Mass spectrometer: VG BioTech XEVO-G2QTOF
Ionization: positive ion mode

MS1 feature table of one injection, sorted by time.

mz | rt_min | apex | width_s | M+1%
651.188 | 5.89 | 1.1e3 | 1 | -
612.155 | 5.89 | 1.0e3 | 1 | -
1122.349 | 5.89 | 5.3e2 | 2 | -
1039.385 | 5.89 | 1.1e3 | 1 | 59
527.193 | 5.89 | 7.0e2 | 2 | 32
539.207 | 5.89 | 5.9e2 | 1 | 45
563.188 | 5.89 | 8.6e2 | 1 | 12
459.161 | 5.90 | 7.8e2 | 1 | -
909.448 | 5.90 | 5.7e2 | 2 | -
609.107 | 5.90 | 4.9e2 | 1 | -
532.203 | 5.90 | 6.0e2 | 2 | -
1039.396 | 5.90 | 9.2e2 | 1 | -
530.219 | 5.90 | 9.2e2 | 2 | -
530.199 | 5.90 | 5.5e2 | 1 | -
1022.387 | 5.90 | 5.3e2 | 0 | -
643.374 | 5.91 | 7.4e2 | 1 | -
1219.315 | 5.91 | 5.2e2 | 2 | -
459.172 | 5.91 | 6.1e2 | 1 | 28
612.163 | 5.91 | 9.8e2 | 3 | 23
612.179 | 5.92 | 7.0e2 | 2 | -
311.237 | 5.92 | 5.5e2 | 1 | -
749.126 | 5.92 | 5.0e2 | 1 | -
612.170 | 5.92 | 1.0e3 | 1 | -
567.227 | 5.92 | 1.3e3 | 2 | -
1021.367 | 5.93 | 5.1e2 | 1 | -
650.184 | 5.93 | 1.6e3 | 1 | -
650.204 | 5.93 | 1.3e3 | 1 | -
910.442 | 5.93 | 8.2e2 | 1 | 43
747.134 | 5.93 | 9.1e2 | 1 | -
169.087 | 5.93 | 7.8e2 | 4 | -
661.390 | 5.93 | 6.8e2 | 1 | -
459.167 | 5.93 | 5.0e2 | 1 | 23
910.459 | 5.93 | 7.9e2 | 1 | 20
625.368 | 5.93 | 5.2e2 | 1 | -
644.385 | 5.94 | 6.2e2 | 2 | 58
891.441 | 5.94 | 9.8e2 | 3 | 44
531.202 | 5.94 | 7.6e2 | 1 | -
909.447 | 5.94 | 1.4e3 | 2 | -
1140.357 | 5.94 | 5.0e2 | 1 | -
651.190 | 5.95 | 5.6e2 | 1 | -
891.426 | 5.95 | 8.9e2 | 2 | 49
771.237 | 5.95 | 5.3e2 | 1 | -
169.083 | 5.95 | 5.0e2 | 1 | -
910.450 | 5.95 | 8.1e2 | 1 | -
661.399 | 5.95 | 6.1e2 | 1 | -
565.197 | 5.95 | 6.4e2 | 1 | -
662.256 | 5.96 | 8.0e2 | 1 | -
203.180 | 5.97 | 1.3e3 | 3 | -
565.218 | 5.97 | 4.9e2 | 2 | -
110.020 | 5.98 | 5.3e2 | 1 | -
565.203 | 5.98 | 9.5e2 | 5 | -
484.203 | 6.00 | 6.4e2 | 1 | -
663.266 | 6.00 | 9.7e2 | 3 | -
610.183 | 6.00 | 6.8e2 | 1 | -
287.237 | 6.01 | 8.4e2 | 2 | 27
512.194 | 6.01 | 8.2e2 | 1 | -
600.299 | 6.01 | 6.6e2 | 1 | -
546.222 | 6.01 | 5.0e2 | 1 | -
303.568 | 6.01 | 9.3e2 | 3 | 38
610.158 | 6.01 | 5.9e2 | 2 | -
1071.388 | 6.02 | 1.1e3 | 2 | -
304.566 | 6.02 | 6.9e2 | 3 | -
512.187 | 6.02 | 1.1e3 | 1 | -
324.079 | 6.02 | 6.4e2 | 1 | -
1019.370 | 6.02 | 5.3e2 | 1 | -
1092.319 | 6.02 | 4.9e2 | 1 | -
526.205 | 6.02 | 9.4e2 | 3 | -
525.176 | 6.02 | 7.1e2 | 2 | -
573.264 | 6.02 | 7.0e2 | 1 | -
527.205 | 6.02 | 5.6e2 | 1 | -
550.207 | 6.03 | 1.6e3 | 3 | -
1091.331 | 6.03 | 1.1e3 | 3 | 62
302.568 | 6.03 | 5.4e2 | 4 | -
483.205 | 6.03 | 6.0e2 | 1 | -
611.263 | 6.03 | 5.4e2 | 2 | -
1092.361 | 6.03 | 5.2e2 | 1 | -
565.209 | 6.03 | 7.4e2 | 2 | -
1019.355 | 6.04 | 1.2e3 | 2 | -
441.154 | 6.04 | 9.3e2 | 1 | -
573.253 | 6.04 | 8.7e2 | 4 | 24
137.133 | 6.04 | 1.3e3 | 4 | -
570.237 | 6.05 | 6.7e2 | 1 | -
967.329 | 6.05 | 5.2e2 | 1 | -
551.209 | 6.05 | 5.2e2 | 2 | -
546.229 | 6.05 | 6.3e2 | 2 | -
564.190 | 6.05 | 6.2e2 | 1 | -
303.565 | 6.05 | 7.0e2 | 2 | -
1072.405 | 6.05 | 5.3e2 | 1 | -
133.102 | 6.05 | 8.3e2 | 2 | -
193.123 | 6.06 | 1.5e3 | 3 | 23
151.112 | 6.06 | 9.3e2 | 3 | -
1071.394 | 6.06 | 7.4e2 | 1 | -
420.224 | 6.06 | 4.9e2 | 2 | -
560.305 | 6.07 | 6.4e2 | 3 | 29
537.253 | 6.07 | 6.3e2 | 3 | 32
573.261 | 6.07 | 5.1e2 | 1 | -
564.210 | 6.07 | 7.4e2 | 1 | -
565.202 | 6.07 | 5.1e2 | 2 | -
527.198 | 6.07 | 6.2e2 | 1 | -
1071.410 | 6.08 | 5.9e2 | 1 | -
303.570 | 6.08 | 6.1e2 | 1 | -
603.201 | 6.08 | 4.8e2 | 2 | -
511.196 | 6.09 | 8.5e2 | 1 | -
545.216 | 6.09 | 7.4e2 | 1 | -
511.188 | 6.09 | 9.5e2 | 1 | -
158.002 | 6.11 | 6.0e2 | 4 | -
623.197 | 6.12 | 4.9e2 | 4 | -
603.194 | 6.13 | 5.5e2 | 2 | 37
609.163 | 6.14 | 5.4e2 | 2 | -
497.214 | 6.15 | 6.2e2 | 1 | 33
603.204 | 6.15 | 4.8e2 | 1 | -
515.238 | 6.16 | 5.5e2 | 1 | -
603.183 | 6.17 | 5.3e2 | 0 | -
532.257 | 6.17 | 7.3e2 | 2 | -
497.215 | 6.17 | 8.0e2 | 2 | -
634.302 | 6.17 | 6.0e2 | 4 | 59
585.181 | 6.17 | 5.5e2 | 2 | -
532.248 | 6.18 | 6.5e2 | 1 | -
510.177 | 6.18 | 5.9e2 | 2 | -
689.340 | 6.18 | 5.1e2 | 2 | 36
546.238 | 6.19 | 1.2e3 | 1 | 20
567.165 | 6.19 | 8.2e2 | 1 | 44
515.230 | 6.20 | 6.4e2 | 1 | 22
603.191 | 6.20 | 9.6e2 | 2 | -
546.235 | 6.21 | 1.5e3 | 2 | -
158.003 | 6.21 | 5.8e2 | 7 | -
603.198 | 6.21 | 7.3e2 | 1 | -
494.190 | 6.21 | 6.6e2 | 3 | -
567.162 | 6.21 | 9.3e2 | 2 | -
603.181 | 6.21 | 7.4e2 | 1 | -
513.199 | 6.21 | 5.6e2 | 1 | -
546.221 | 6.22 | 7.4e2 | 1 | -
603.188 | 6.22 | 9.8e2 | 7 | -
541.212 | 6.22 | 6.0e2 | 3 | -
546.231 | 6.22 | 1.3e3 | 1 | -
512.211 | 6.23 | 8.7e2 | 1 | -
509.190 | 6.24 | 5.1e2 | 2 | -
634.310 | 6.27 | 5.6e2 | 4 | -
675.230 | 6.27 | 5.3e2 | 3 | 48
158.962 | 6.27 | 1.0e3 | 15 | -
603.202 | 6.28 | 5.3e2 | 1 | -
420.218 | 6.28 | 6.4e2 | 2 | -
441.155 | 6.28 | 6.2e2 | 1 | -
420.230 | 6.29 | 5.1e2 | 1 | -
441.302 | 6.30 | 6.8e2 | 2 | -
565.210 | 6.30 | 9.5e2 | 1 | -
137.132 | 6.30 | 5.3e2 | 2 | 15
709.371 | 6.30 | 1.5e3 | 3 | -
565.215 | 6.31 | 8.8e2 | 1 | -
689.352 | 6.31 | 6.2e2 | 3 | -
158.003 | 6.31 | 5.6e2 | 4 | -
424.295 | 6.31 | 7.2e2 | 2 | -
526.207 | 6.31 | 5.9e2 | 1 | -
572.250 | 6.32 | 1.3e3 | 2 | 40
220.175 | 6.33 | 5.8e2 | 1 | -
1018.346 | 6.33 | 6.3e2 | 1 | 35
1071.405 | 6.33 | 1.5e3 | 1 | -
1017.354 | 6.33 | 1.5e3 | 2 | -
502.266 | 6.33 | 1.0e3 | 3 | -
603.192 | 6.33 | 8.5e2 | 1 | -
525.184 | 6.34 | 7.1e2 | 0 | -
573.255 | 6.34 | 5.2e2 | 1 | -
220.179 | 6.34 | 1.1e3 | 3 | -
1072.400 | 6.34 | 5.0e2 | 2 | -
303.567 | 6.34 | 1.1e3 | 3 | 50
1018.357 | 6.34 | 9.8e2 | 2 | -
572.252 | 6.34 | 1.6e3 | 3 | -
1092.334 | 6.34 | 9.4e2 | 3 | -
304.562 | 6.34 | 4.9e2 | 2 | 36
526.198 | 6.35 | 6.0e2 | 1 | -
1075.358 | 6.35 | 4.9e2 | 1 | -
512.194 | 6.35 | 5.4e2 | 0 | -
1071.407 | 6.35 | 1.2e3 | 2 | 38
603.186 | 6.35 | 7.2e2 | 1 | -
1018.341 | 6.35 | 6.5e2 | 1 | -
524.203 | 6.37 | 5.0e2 | 1 | -
707.359 | 6.37 | 7.4e2 | 2 | -
572.261 | 6.38 | 6.2e2 | 1 | -
567.220 | 6.39 | 4.9e2 | 1 | -
528.291 | 6.39 | 6.3e2 | 1 | -
528.297 | 6.40 | 9.5e2 | 2 | 40
603.192 | 6.41 | 9.2e2 | 6 | -
483.241 | 6.41 | 5.2e2 | 2 | -
500.266 | 6.41 | 1.4e3 | 3 | -
521.195 | 6.42 | 1.3e3 | 3 | -
112.018 | 6.42 | 9.6e2 | 5 | -
510.188 | 6.42 | 7.1e2 | 3 | -
521.200 | 6.43 | 5.3e2 | 2 | -
555.249 | 6.44 | 8.1e2 | 1 | -
528.294 | 6.45 | 8.3e2 | 2 | -
555.234 | 6.45 | 6.1e2 | 1 | -
556.250 | 6.45 | 4.8e2 | 2 | -
709.395 | 6.45 | 8.7e2 | 1 | -
530.190 | 6.46 | 6.8e2 | 1 | -
590.226 | 6.46 | 5.3e2 | 1 | -
555.253 | 6.46 | 1.5e3 | 1 | -
1105.488 | 6.46 | 7.8e2 | 2 | -
518.228 | 6.46 | 6.6e2 | 2 | -
1106.506 | 6.46 | 5.0e2 | 1 | -
505.229 | 6.47 | 7.8e2 | 2 | -
591.208 | 6.47 | 6.6e2 | 2 | 44
509.173 | 6.47 | 5.2e2 | 1 | -
691.371 | 6.47 | 1.5e3 | 2 | 44
407.296 | 6.47 | 1.2e3 | 3 | -
407.287 | 6.47 | 1.1e3 | 1 | -
710.393 | 6.47 | 1.1e3 | 2 | -
555.250 | 6.47 | 1.6e3 | 1 | -
530.189 | 6.48 | 6.7e2 | 1 | -
692.365 | 6.48 | 4.9e2 | 1 | -
509.183 | 6.48 | 8.7e2 | 1 | -
710.384 | 6.48 | 1.1e3 | 2 | -
426.310 | 6.48 | 4.8e2 | 1 | -
279.649 | 6.49 | 8.0e2 | 2 | 34
530.196 | 6.49 | 7.5e2 | 2 | -
443.318 | 6.49 | 6.1e2 | 3 | -
465.227 | 6.49 | 5.0e2 | 1 | -
291.647 | 6.49 | 4.9e2 | 3 | 39
419.258 | 6.49 | 1.0e3 | 4 | -
437.271 | 6.49 | 7.5e2 | 1 | -
620.322 | 6.49 | 7.2e2 | 2 | 29
537.232 | 6.49 | 6.0e2 | 1 | -
271.144 | 6.50 | 5.8e2 | 3 | 30
591.213 | 6.50 | 5.0e2 | 1 | -
270.643 | 6.50 | 1.2e3 | 3 | -
603.194 | 6.50 | 6.3e2 | 3 | -
164.040 | 6.50 | 5.1e2 | 1 | -
158.004 | 6.51 | 5.5e2 | 3 | -
437.269 | 6.51 | 6.2e2 | 2 | -
565.207 | 6.51 | 6.4e2 | 1 | -
279.654 | 6.51 | 6.2e2 | 1 | -
300.648 | 6.51 | 5.2e2 | 1 | 25
554.254 | 6.52 | 8.2e2 | 1 | -
425.304 | 6.52 | 4.8e2 | 1 | -
603.184 | 6.52 | 4.8e2 | 2 | -
535.249 | 6.52 | 8.1e2 | 1 | -
565.213 | 6.54 | 8.1e2 | 2 | -
158.962 | 6.55 | 8.4e2 | 5 | -
158.004 | 6.56 | 6.3e2 | 4 | -
553.255 | 6.56 | 6.2e2 | 1 | -
325.089 | 6.60 | 1.1e3 | 4 | -
535.234 | 6.60 | 5.1e2 | 1 | -
475.171 | 6.60 | 6.8e2 | 1 | -
618.312 | 6.60 | 5.4e2 | 2 | 39
450.197 | 6.61 | 5.9e2 | 1 | -
556.260 | 6.61 | 6.6e2 | 2 | -
130.051 | 6.61 | 4.9e2 | 3 | -
530.194 | 6.61 | 1.0e3 | 1 | -
326.088 | 6.62 | 6.6e2 | 1 | 24
1023.417 | 6.62 | 6.4e2 | 1 | 22
530.204 | 6.62 | 1.5e3 | 1 | -
513.207 | 6.62 | 9.9e2 | 2 | -
1022.394 | 6.62 | 1.3e3 | 2 | -
450.202 | 6.62 | 1.1e3 | 3 | -
556.255 | 6.62 | 9.7e2 | 1 | 39
530.243 | 6.62 | 6.3e2 | 3 | -
475.178 | 6.62 | 1.1e3 | 2 | -
333.587 | 6.62 | 6.1e2 | 3 | -
530.231 | 6.62 | 5.5e2 | 1 | -
1056.376 | 6.62 | 4.8e2 | 2 | -
554.247 | 6.62 | 4.8e2 | 2 | -
1019.367 | 6.63 | 1.4e3 | 2 | 50
431.187 | 6.63 | 5.8e2 | 1 | 28
513.220 | 6.63 | 5.2e2 | 1 | -
1055.383 | 6.63 | 7.3e2 | 3 | -
332.086 | 6.63 | 5.3e2 | 1 | 54
1020.390 | 6.63 | 7.2e2 | 1 | -
555.152 | 6.63 | 6.3e2 | 4 | 49
550.164 | 6.63 | 8.6e2 | 3 | -
569.224 | 6.63 | 6.9e2 | 2 | -
1036.382 | 6.63 | 6.0e2 | 1 | -
491.171 | 6.64 | 1.4e3 | 4 | -
556.257 | 6.64 | 8.5e2 | 1 | 43
545.221 | 6.64 | 6.0e2 | 2 | 32
566.158 | 6.64 | 6.5e2 | 1 | -
332.087 | 6.65 | 6.1e2 | 1 | -
334.085 | 6.65 | 1.0e3 | 6 | 42
545.216 | 6.65 | 6.2e2 | 1 | -
1020.371 | 6.65 | 5.1e2 | 1 | -
130.050 | 6.65 | 7.1e2 | 3 | -
536.247 | 6.65 | 8.7e2 | 0 | 40
536.242 | 6.66 | 9.3e2 | 2 | -
333.589 | 6.66 | 7.2e2 | 3 | -
495.206 | 6.67 | 5.9e2 | 0 | -
525.207 | 6.67 | 9.5e2 | 1 | -
530.220 | 6.68 | 5.0e2 | 1 | 31
525.213 | 6.68 | 1.3e3 | 1 | 27
334.080 | 6.68 | 5.1e2 | 1 | 48
504.280 | 6.68 | 1.3e3 | 1 | -
121.103 | 6.68 | 5.8e2 | 2 | -
221.191 | 6.69 | 8.6e2 | 2 | -
469.242 | 6.69 | 5.8e2 | 1 | -
525.210 | 6.70 | 8.1e2 | 1 | -
504.284 | 6.70 | 6.5e2 | 1 | -
529.191 | 6.72 | 7.0e2 | 1 | -
547.196 | 6.73 | 1.2e3 | 4 | -
158.004 | 6.73 | 5.8e2 | 7 | -
495.203 | 6.73 | 9.6e2 | 3 | -
616.307 | 6.73 | 7.4e2 | 1 | -
606.238 | 6.74 | 6.3e2 | 4 | -
598.289 | 6.75 | 6.1e2 | 5 | -
547.204 | 6.75 | 1.1e3 | 4 | -
504.220 | 6.75 | 7.4e2 | 2 | -
616.294 | 6.76 | 1.3e3 | 4 | 49
278.638 | 6.76 | 6.6e2 | 2 | -
435.254 | 6.76 | 1.1e3 | 4 | -
528.190 | 6.78 | 8.5e2 | 2 | -
481.216 | 6.78 | 6.0e2 | 2 | -
481.225 | 6.79 | 5.4e2 | 2 | -
603.351 | 6.79 | 6.1e2 | 1 | -
503.210 | 6.80 | 8.2e2 | 1 | -
603.360 | 6.80 | 5.4e2 | 1 | -
442.305 | 6.82 | 6.4e2 | 3 | -
520.211 | 6.82 | 5.7e2 | 1 | -
510.183 | 6.82 | 5.7e2 | 4 | -
510.189 | 6.82 | 5.3e2 | 1 | -
566.211 | 6.83 | 5.7e2 | 1 | -
520.218 | 6.84 | 5.4e2 | 1 | -
139.987 | 6.84 | 5.3e2 | 1 | -
393.243 | 6.84 | 7.7e2 | 4 | 26
566.217 | 6.84 | 7.4e2 | 3 | -
566.205 | 6.85 | 5.9e2 | 1 | -
421.237 | 6.86 | 1.1e3 | 3 | 36
586.228 | 6.86 | 6.2e2 | 3 | -
520.215 | 6.86 | 5.2e2 | 0 | -
158.001 | 6.88 | 5.7e2 | 1 | -
421.240 | 6.89 | 5.0e2 | 1 | -
184.985 | 6.89 | 5.2e2 | 3 | -
535.232 | 6.89 | 5.0e2 | 2 | -
653.325 | 6.89 | 5.1e2 | 1 | -
672.355 | 6.90 | 5.2e2 | 1 | 39
630.274 | 6.90 | 1.1e3 | 3 | -
441.293 | 6.90 | 7.2e2 | 2 | -
689.352 | 6.91 | 1.1e3 | 3 | -
423.290 | 6.91 | 7.4e2 | 3 | 35
441.300 | 6.91 | 8.4e2 | 2 | 29
671.347 | 6.92 | 1.4e3 | 2 | -
630.281 | 6.94 | 4.9e2 | 1 | -
675.266 | 6.96 | 6.1e2 | 4 | -
675.280 | 6.96 | 6.0e2 | 1 | -
676.269 | 6.96 | 5.1e2 | 3 | 42
675.255 | 6.98 | 5.0e2 | 1 | -
533.228 | 7.02 | 6.4e2 | 1 | -
423.291 | 7.03 | 1.3e3 | 4 | 25
521.258 | 7.05 | 1.6e3 | 4 | -
324.215 | 7.05 | 5.7e2 | 1 | -
406.280 | 7.06 | 4.8e2 | 2 | -
158.003 | 7.10 | 6.9e2 | 5 | -
158.962 | 7.12 | 7.6e2 | 6 | -
130.050 | 7.14 | 5.1e2 | 4 | -
530.200 | 7.15 | 5.1e2 | 1 | -
530.202 | 7.17 | 5.2e2 | 1 | -
589.199 | 7.19 | 7.0e2 | 1 | -
467.241 | 7.24 | 7.8e2 | 1 | -
467.251 | 7.24 | 6.7e2 | 2 | -
130.050 | 7.25 | 4.8e2 | 6 | -
158.964 | 7.27 | 5.5e2 | 1 | -
184.983 | 7.30 | 5.1e2 | 4 | -
184.987 | 7.31 | 5.5e2 | 1 | -
110.020 | 7.33 | 5.0e2 | 2 | -
499.233 | 7.34 | 6.3e2 | 2 | -
130.050 | 7.37 | 5.6e2 | 1 | -
184.987 | 7.38 | 5.2e2 | 2 | -
158.962 | 7.41 | 6.4e2 | 6 | -
149.029 | 7.42 | 5.2e2 | 1 | -
178.058 | 7.45 | 4.9e2 | 3 | -
450.240 | 7.46 | 5.8e2 | 1 | 36
421.267 | 7.46 | 5.0e2 | 1 | -
505.205 | 7.47 | 5.4e2 | 1 | -
537.253 | 7.48 | 1.4e3 | 4 | 35
421.274 | 7.48 | 5.0e2 | 1 | -
519.242 | 7.48 | 1.2e3 | 3 | 32
512.299 | 7.49 | 7.2e2 | 2 | 37
505.197 | 7.49 | 6.5e2 | 1 | -
158.962 | 7.51 | 6.3e2 | 1 | -
421.272 | 7.51 | 5.1e2 | 1 | -
149.029 | 7.52 | 4.9e2 | 1 | -
184.986 | 7.55 | 5.0e2 | 3 | -
316.286 | 7.55 | 1.3e3 | 3 | -
158.960 | 7.57 | 5.2e2 | 1 | -
139.988 | 7.58 | 5.5e2 | 5 | -
158.962 | 7.59 | 7.4e2 | 7 | -
90.506 | 7.61 | 4.9e2 | 1 | -
158.002 | 7.61 | 4.9e2 | 2 | -
184.986 | 7.63 | 6.0e2 | 5 | -
534.226 | 7.67 | 6.0e2 | 3 | -
528.228 | 7.68 | 6.0e2 | 1 | -
494.186 | 7.70 | 1.1e3 | 1 | 19
552.227 | 7.70 | 7.3e2 | 1 | -
308.116 | 7.70 | 4.9e2 | 1 | -
305.573 | 7.71 | 8.2e2 | 2 | 11
1060.348 | 7.71 | 4.8e2 | 4 | -
326.087 | 7.71 | 1.5e3 | 5 | -
172.170 | 7.71 | 1.0e3 | 4 | -
1024.391 | 7.71 | 7.5e2 | 2 | -
553.226 | 7.71 | 5.3e2 | 1 | -
1050.346 | 7.71 | 8.6e2 | 2 | -
326.586 | 7.71 | 6.9e2 | 5 | 54
345.602 | 7.71 | 5.7e2 | 2 | -
130.048 | 7.71 | 5.4e2 | 2 | -
304.575 | 7.72 | 1.5e3 | 4 | -
